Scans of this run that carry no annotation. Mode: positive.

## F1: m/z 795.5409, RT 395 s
+++ above 50% of base peak | 795.5465
+ below 15% | 176.9926 / 277.2235 / 281.9874 / 303.0475 / 321.1416 / 323.0540 / 327.1374 / 335.1823 / 346.9779 / 361.0843 / 406.8879 / 462.2617 / 473.0439 / 477.1717 / 491.1776 / 491.4990 / 497.2878 / 500.9991 / 551.1130 / 560.3005 / 561.4924 / 564.2916 / 567.0588 / 570.0259 / 615.1036 / 627.5301 / 636.9219 / 655.4629 / 670.3608 / 689.0220 / 696.3665 / 715.3781 / 718.9904 / 719.1332 / 781.0795

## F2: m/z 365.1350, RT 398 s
+++ above 50% of base peak | 212.0970 / 329.1400
++ 15-50% | 169.0062 / 205.0002 / 216.1227 / 217.0292 / 239.9390 / 250.1426 / 277.0922 / 280.1054 / 284.1180 / 284.2953 / 308.2927 / 318.1524 / 322.3094 / 325.2050 / 330.1557 / 331.1404 / 347.1544 / 348.1613 / 351.2243 / 353.1528
+ below 15% | 331.1659

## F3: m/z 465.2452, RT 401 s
+++ above 50% of base peak | 465.2454
++ 15-50% | 284.0733
+ below 15% | 184.0766 / 206.9840 / 231.1351 / 233.1136 / 235.0832 / 242.1495 / 243.9196 / 285.0677 / 293.1532 / 296.1794 / 305.2099 / 307.0786 / 311.2006 / 313.1126 / 339.0668 / 342.2549 / 355.0865 / 360.9537 / 376.0396 / 385.2940 / 388.3776 / 393.0047 / 403.0268 / 412.0143 / 412.1405 / 413.1188 / 419.0152 / 429.0280 / 430.0152 / 432.0243 / 447.0608

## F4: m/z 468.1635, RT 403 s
+++ above 50% of base peak | 300.0504
++ 15-50% | 301.0542 / 302.0456 / 318.1884 / 339.0627
+ below 15% | 175.0965 / 226.0568 / 229.0175 / 242.9556 / 261.1059 / 266.0876 / 282.0421 / 285.1131 / 306.0464 / 313.9745 / 326.9427 / 327.2882 / 329.1667 / 337.2054 / 340.0515 / 344.7679 / 349.9874 / 356.0467 / 356.0808 / 465.2357 / 465.4844 / 468.1622

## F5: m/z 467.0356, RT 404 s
+++ above 50% of base peak | 300.0496
++ 15-50% | 198.9660
+ below 15% | 165.0676 / 182.1113 / 190.8503 / 199.9649 / 223.1448 / 261.1718 / 266.0603 / 267.0746 / 269.0192 / 278.9419 / 301.0525 / 302.0472 / 302.0838 / 307.0613 / 307.8433 / 311.0835 / 355.0826 / 361.1818 / 385.1576 / 386.2772 / 387.0976 / 392.0265 / 395.8152 / 414.2307 / 437.2174 / 447.2686 / 464.3382 / 465.1235 / 465.2627

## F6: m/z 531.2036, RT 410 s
+++ above 50% of base peak | 495.2266 / 531.2053
++ 15-50% | 285.0995 / 413.1511 / 451.3319
+ below 15% | 211.1322 / 221.0283 / 265.1610 / 268.1652 / 281.1449 / 286.1035 / 287.0893 / 300.1859 / 303.1072 / 305.1958 / 378.2014 / 385.1905 / 414.1519 / 496.2379 / 497.2381 / 516.2845

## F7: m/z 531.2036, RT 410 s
+++ above 50% of base peak | 495.2253 / 531.2005
++ 15-50% | 285.1005 / 303.1108 / 413.1475 / 451.3351 / 496.2315
+ below 15% | 265.1575 / 267.0913 / 268.1674 / 269.1744 / 286.1052 / 295.1172 / 300.6696 / 304.1123 / 305.1868 / 319.1694 / 324.2339 / 348.1524 / 349.1329 / 351.1439 / 355.1205 / 367.1482 / 368.1857 / 372.2556 / 385.1886 / 401.2047 / 409.3290 / 433.2689 / 434.2276 / 435.0460 / 451.2085 / 452.3304 / 477.2366 / 496.2907 / 497.2366

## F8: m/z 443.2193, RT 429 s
+++ above 50% of base peak | 382.2041 / 414.3180 / 415.3232
++ 15-50% | 172.0974 / 175.1145 / 186.0736 / 200.0612 / 202.0668 / 203.1036 / 203.1520 / 210.0565 / 221.1321 / 228.0674 / 245.1561 / 254.1741 / 272.0591 / 310.1057 / 312.1243 / 334.2717 / 350.3004 / 383.2009 / 397.3109 / 416.3337 / 424.3098 / 427.3560
+ below 15% | 184.0427 / 231.1701 / 264.1944 / 273.0576 / 283.2373 / 284.0810 / 293.2671 / 339.1871 / 343.2143 / 348.9973 / 354.3109

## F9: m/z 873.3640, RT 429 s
+++ above 50% of base peak | 448.1753
++ 15-50% | 404.1845 / 449.1772
+ below 15% | 405.1852 / 450.1794

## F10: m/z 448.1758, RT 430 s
+++ above 50% of base peak | 448.1740
++ 15-50% | 404.1872
+ below 15% | 175.1045 / 191.1129 / 200.1562 / 201.1296 / 212.1496 / 215.0873 / 220.8963 / 225.1594 / 229.0841 / 232.0407 / 238.8976 / 243.0594 / 247.2056 / 251.1560 / 253.2346 / 283.1747 / 287.1974 / 288.1978 / 315.1914 / 315.2289 / 318.9475 / 329.2509 / 337.1104 / 340.2974 / 365.1433 / 405.1905 / 406.1812 / 409.3459 / 410.3372 / 432.1129 / 432.1891 / 433.1960 / 443.2097 / 445.3657

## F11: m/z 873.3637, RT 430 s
+++ above 50% of base peak | 448.1759
++ 15-50% | 404.1862 / 449.1808
+ below 15% | 450.1776

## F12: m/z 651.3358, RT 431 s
+++ above 50% of base peak | 651.3334
+ below 15% | 207.0532 / 231.0821 / 241.1553 / 255.2280 / 265.1655 / 267.1648 / 280.1057 / 317.9455 / 318.0662 / 322.9344 / 337.1020 / 354.9446 / 380.1292 / 391.0687 / 416.1070 / 422.2751 / 443.2411 / 447.2239 / 448.1815 / 449.1919 / 453.1044 / 468.7621 / 473.2740 / 475.3105 / 476.2834 / 484.0974 / 510.1742 / 525.9565 / 556.5547 / 591.4436 / 609.3600 / 633.1708 / 635.3407 / 645.3483 / 646.5171

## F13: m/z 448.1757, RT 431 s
+++ above 50% of base peak | 404.1853 / 448.1758
++ 15-50% | 405.1873
+ below 15% | 175.1209 / 207.1382 / 231.0679 / 232.0396 / 269.1930 / 283.2393 / 406.1830 / 409.3416 / 445.3768

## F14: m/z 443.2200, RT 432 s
+++ above 50% of base peak | 228.0678 / 272.0567 / 382.2040
++ 15-50% | 184.0408 / 210.0613 / 256.0619 / 375.1829 / 383.2067 / 393.1953
+ below 15% | 173.1068 / 191.1000 / 207.1009 / 211.0660 / 212.1512 / 226.1720 / 227.1774 / 230.0786 / 236.1326 / 255.1747 / 265.1642 / 271.2980 / 283.0839 / 287.2076 / 316.0125 / 331.1807 / 331.2393 / 346.0678 / 357.1617 / 384.2037 / 394.1911 / 396.1796 / 409.3559 / 411.1684 / 414.3186 / 427.3557 / 428.3430

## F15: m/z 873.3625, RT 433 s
+++ above 50% of base peak | 448.1760
++ 15-50% | 404.1875 / 449.1772
+ below 15% | 405.1902 / 450.1789

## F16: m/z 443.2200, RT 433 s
+++ above 50% of base peak | 210.0584 / 228.0696 / 272.0576 / 382.2001
++ 15-50% | 254.1765 / 273.0628 / 441.2630
+ below 15% | 181.1030 / 186.0420 / 189.0912 / 189.1246 / 189.1711 / 207.1361 / 211.0585 / 215.1374 / 225.1650 / 229.0688 / 238.1714 / 240.1878 / 241.1970 / 246.1573 / 247.1674 / 255.2204 / 270.2263 / 283.1993 / 291.1669 / 299.1095 / 301.2144 / 326.1141 / 339.0782 / 369.4362 / 383.2003 / 406.2870 / 411.1534 / 415.3220 / 440.3199

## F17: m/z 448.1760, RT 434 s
+++ above 50% of base peak | 404.1843 / 448.1763
+ below 15% | 173.1341 / 191.1453 / 192.1397 / 232.0355 / 233.0415 / 241.1943 / 269.1508 / 300.0507 / 306.1750 / 328.2327 / 357.1823 / 405.1897 / 422.1867

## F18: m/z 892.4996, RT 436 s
+++ above 50% of base peak | 467.3127
++ 15-50% | 448.1751 / 468.3144
+ below 15% | 404.1877 / 449.1791 / 469.3185

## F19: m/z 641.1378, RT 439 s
+++ above 50% of base peak | 309.1796 / 354.9451
++ 15-50% | 211.0712 / 233.1152 / 327.1541 / 333.1395 / 355.9464 / 569.3444
+ below 15% | 238.0570 / 294.2152 / 307.1648 / 307.2587 / 337.1075 / 339.2784 / 340.2785 / 355.1909 / 357.1672 / 357.2420 / 371.7851 / 375.3152 / 384.2307 / 414.2024 / 432.3430 / 449.1870 / 471.2954 / 476.3749 / 497.0604 / 503.2920 / 511.2043 / 523.2677 / 571.1552 / 599.2200 / 625.3441 / 625.6784 / 631.4124 / 639.2500

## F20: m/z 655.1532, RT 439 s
+++ above 50% of base peak | 354.9469
++ 15-50% | 321.2374 / 323.2027 / 325.2101 / 355.9458 / 356.9414 / 417.2255 / 514.1103
+ below 15% | 184.0730 / 188.9602 / 217.0488 / 243.1123 / 255.2347 / 280.1164 / 307.1507 / 319.2188 / 323.2451 / 326.1632 / 335.0761 / 354.9065 / 374.1361 / 397.1741 / 398.1685 / 429.2336 / 435.1166 / 483.1302 / 485.0645 / 488.3114 / 519.1755 / 569.2892 / 599.4976 / 613.3362 / 625.7054 / 635.4490 / 640.1817 / 653.3688

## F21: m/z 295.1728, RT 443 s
+++ above 50% of base peak | 282.1067
++ 15-50% | 267.0840
+ below 15% | 205.1084 / 216.0053 / 225.1256 / 254.0689 / 267.1625 / 282.1667 / 283.1023

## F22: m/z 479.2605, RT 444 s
+++ above 50% of base peak | 189.0491 / 367.1328 / 479.2655
++ 15-50% | 184.0893 / 185.1118 / 187.0238 / 205.0287 / 239.1227 / 317.1505 / 318.1627 / 325.2279 / 350.1497 / 351.1492 / 353.2112 / 366.1270 / 371.2225 / 387.2265 / 427.2417
+ below 15% | 190.0612 / 219.0116 / 219.9589 / 229.0708 / 238.0273 / 255.0159 / 263.1198 / 285.1839 / 313.2132 / 315.0870 / 319.1535 / 321.1011 / 368.0868 / 369.1341 / 411.2217 / 413.1324 / 440.1741 / 441.2069

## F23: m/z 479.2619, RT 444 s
+++ above 50% of base peak | 189.0539 / 350.1506 / 367.1361 / 479.2602
++ 15-50% | 183.0803 / 205.0309 / 301.1558 / 317.1473 / 351.1516 / 366.1356 / 368.1382 / 371.2205
+ below 15% | 184.1000 / 185.0963 / 190.0617 / 206.0362 / 207.0261 / 227.1395 / 232.9237 / 242.0857 / 246.9179 / 275.2009 / 302.1647 / 305.2417 / 318.1644 / 319.1708 / 321.1666 / 330.3044 / 335.1983 / 368.2000 / 373.2229 / 381.3127 / 391.2611 / 409.3182 / 476.2880 / 477.3126

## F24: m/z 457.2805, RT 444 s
+++ above 50% of base peak | 277.1625 / 295.1722
++ 15-50% | 179.0534 / 239.1430 / 278.1643 / 296.1756
+ below 15% | 183.0503 / 188.1142 / 201.1262 / 255.2117

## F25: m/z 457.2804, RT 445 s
+++ above 50% of base peak | 277.1605 / 295.1720
++ 15-50% | 179.0521 / 278.1613
+ below 15% | 296.1746 / 297.1654 / 376.2115

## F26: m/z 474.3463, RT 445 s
+++ above 50% of base peak | 295.1712
++ 15-50% | 277.1660 / 296.1679 / 325.1671 / 325.2100
+ below 15% | 183.0434 / 187.1149 / 215.1373 / 235.0916 / 244.1666 / 254.8843 / 289.1664 / 295.0358 / 314.1458 / 318.9872 / 328.9789 / 340.1635 / 345.1795 / 349.2814 / 376.2017 / 405.2679 / 415.1649 / 417.2024 / 420.8909 / 423.1491 / 427.3514 / 441.1901 / 463.2256

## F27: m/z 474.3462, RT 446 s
+++ above 50% of base peak | 277.1578 / 295.1700
++ 15-50% | 237.1486 / 239.1471 / 247.2442 / 279.1709 / 296.2278 / 315.2180 / 327.2456 / 336.1739 / 451.2155
+ below 15% | 187.1243 / 205.1969 / 233.1702 / 235.1764 / 269.1788 / 281.0535 / 287.1967 / 296.1664 / 297.1707 / 305.3355 / 306.0815 / 333.1040 / 355.1130 / 363.1730 / 364.9423 / 368.4322 / 371.2625 / 373.1471 / 420.3146 / 431.1351 / 434.1369 / 447.2175 / 455.3513 / 455.3775

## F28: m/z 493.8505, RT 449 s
+++ above 50% of base peak | 389.2510 / 447.2930
++ 15-50% | 185.0739 / 195.1062 / 227.0172 / 233.1738 / 237.0850 / 240.1941 / 243.1081 / 248.0760 / 252.1433 / 262.1381 / 283.1607 / 290.2139 / 309.1429 / 310.1813 / 310.2108 / 311.8421 / 313.1956 / 323.1969 / 331.2515 / 347.1786 / 349.1427 / 366.2745 / 366.9802 / 371.2439 / 387.2394 / 390.2484 / 395.0599 / 399.1234 / 435.7921 / 441.8095 / 442.7930 / 448.3065 / 459.1927 / 473.2598

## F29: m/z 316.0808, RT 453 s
+++ above 50% of base peak | 260.0202
++ 15-50% | 166.9848 / 233.0157 / 262.0197 / 316.0822
+ below 15% | 167.0095 / 174.0353 / 187.1717 / 188.1435 / 209.1379 / 212.1395 / 234.0356 / 241.2043 / 250.0982 / 271.0659 / 274.1353 / 280.0361 / 301.1646 / 301.2088

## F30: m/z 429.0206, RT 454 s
+++ above 50% of base peak | 262.0359
++ 15-50% | 167.9933 / 359.1896
+ below 15% | 173.1010 / 199.1133 / 200.0522 / 234.0388 / 245.0950 / 255.1357 / 263.0393 / 264.0325 / 266.1804 / 275.1699 / 295.2067 / 302.1261 / 327.2628 / 338.3119 / 341.1842 / 353.1970 / 357.2322 / 367.7236 / 373.1748 / 385.1699 / 410.3217 / 427.3123

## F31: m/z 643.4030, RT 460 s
+++ above 50% of base peak | 359.1888 / 377.2032
++ 15-50% | 341.1795 / 360.1930
+ below 15% | 342.1870 / 378.2018 / 643.4069

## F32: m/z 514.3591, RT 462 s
+++ above 50% of base peak | 389.2511 / 447.2923
++ 15-50% | 233.1715 / 235.1716 / 313.2058 / 331.2043 / 390.2493 / 429.2773 / 487.3250 / 505.3336 / 506.3387 / 511.3083
+ below 15% | 226.0699 / 231.1549 / 251.1995 / 255.1523 / 273.1657 / 345.1013 / 345.1424 / 353.2124 / 353.2524 / 364.2333 / 364.3415 / 372.2346 / 377.1954 / 391.2538 / 391.2835 / 399.1373 / 400.2519 / 431.3093 / 448.3105 / 452.9994 / 496.2377 / 503.3549 / 511.2015 / 512.3081

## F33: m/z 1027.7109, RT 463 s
+++ above 50% of base peak | 1027.7169
+ below 15% | 195.1172 / 233.1721 / 245.1342 / 258.0771 / 266.1434 / 268.1012 / 272.7933 / 318.7692 / 348.2076 / 359.4122 / 383.2231 / 395.9608 / 436.1814 / 499.3425 / 510.0576 / 546.9780 / 588.8813 / 598.8110 / 612.9868 / 615.2897 / 635.0126 / 659.8545 / 713.1586 / 717.1205 / 723.3389 / 743.4220 / 763.4778 / 780.1408 / 862.7915 / 871.8975 / 944.3526 / 947.8693 / 992.5008 / 1022.5518 / 1025.1096

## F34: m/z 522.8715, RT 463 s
+++ above 50% of base peak | 389.2490 / 447.2863
++ 15-50% | 233.1311 / 273.1770 / 309.2241 / 313.1949 / 331.2047 / 332.2148 / 341.2068 / 347.1954 / 359.1795 / 368.2346 / 371.2386 / 378.7171 / 387.2394 / 448.3037 / 487.3323 / 505.3387 / 507.2642 / 521.3033
+ below 15% | 221.0788 / 233.1719 / 233.1936 / 241.0915 / 257.2316 / 366.0569 / 390.2432 / 429.2954 / 449.3094 / 482.3325 / 489.3277

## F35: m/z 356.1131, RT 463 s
+++ above 50% of base peak | 356.1173
++ 15-50% | 189.1239 / 266.0632 / 300.0552 / 323.1294
+ below 15% | 175.1127 / 177.1475 / 179.9920 / 189.1808 / 190.1299 / 191.1401 / 194.0101 / 207.0835 / 207.1196 / 225.0844 / 231.0900 / 235.2099 / 250.1645 / 254.0604 / 261.2172 / 265.0536 / 267.0719 / 285.0302 / 301.0505 / 301.2121 / 302.0549 / 303.0517 / 308.1074 / 309.1177 / 317.1776 / 322.1318 / 324.1289 / 336.3125 / 338.3416 / 341.2078 / 354.2710

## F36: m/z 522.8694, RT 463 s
+++ above 50% of base peak | 331.2056 / 447.2951 / 448.2910
++ 15-50% | 184.0719 / 215.1647 / 216.1350 / 224.1623 / 233.1738 / 237.1373 / 251.1886 / 252.1956 / 267.1231 / 281.2430 / 296.2984 / 307.2037 / 309.2199 / 313.2057 / 314.2126 / 347.1924 / 371.2379 / 375.1926 / 377.4663 / 389.2484 / 405.1959 / 419.1117 / 439.1164 / 445.2644 / 449.2962 / 474.8234 / 488.3296 / 496.7408 / 505.3393 / 506.3458 / 517.3073 / 519.7780 / 521.3430

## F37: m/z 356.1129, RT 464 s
+++ above 50% of base peak | 300.0460 / 356.1119
++ 15-50% | 175.1101 / 189.1276 / 266.0615 / 322.1248
+ below 15% | 169.9868 / 173.0298 / 179.9987 / 184.0068 / 184.1079 / 190.1369 / 203.1050 / 206.0108 / 207.0802 / 210.0651 / 225.0962 / 233.0788 / 248.0496 / 263.2439 / 265.0580 / 267.0625 / 297.1128 / 301.0573 / 308.1035 / 309.1617 / 317.1835 / 318.1536 / 322.1571 / 323.1244 / 341.2260

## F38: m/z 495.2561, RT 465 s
+++ above 50% of base peak | 366.1429
++ 15-50% | 367.1509 / 383.1427 / 495.2577
+ below 15% | 175.0697 / 189.0705 / 201.0848 / 249.0486 / 251.2034 / 277.1617 / 281.0246 / 291.1027 / 305.1151 / 307.1036 / 317.1543 / 320.1372 / 333.1446 / 333.1602 / 334.1545 / 347.2104 / 351.1042 / 363.1708 / 363.2997 / 382.1204 / 384.1334 / 389.2863 / 391.2214 / 395.2162 / 403.0822 / 419.1351 / 434.1894 / 441.2055 / 452.3002 / 459.3141 / 462.2920 / 493.3770

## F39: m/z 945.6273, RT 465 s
+++ above 50% of base peak | 359.1893 / 377.1989 / 643.4025 / 644.4056 / 661.4124
++ 15-50% | 341.1761 / 360.1940 / 662.4149 / 679.4293
+ below 15% | 342.1827 / 363.1761 / 378.2030 / 395.2052 / 645.4091 / 663.4207 / 680.4218

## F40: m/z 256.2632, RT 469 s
+++ above 50% of base peak | 256.2614
++ 15-50% | 201.1625
+ below 15% | 172.1695 / 202.1659 / 213.2422 / 227.1344 / 239.0965

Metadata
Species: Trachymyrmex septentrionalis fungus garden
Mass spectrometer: maXis
Method: C18 reversed phase, ESI, maXis Q-TOF
Material: fungus garden
Extract: dichloromethane/methanol
Data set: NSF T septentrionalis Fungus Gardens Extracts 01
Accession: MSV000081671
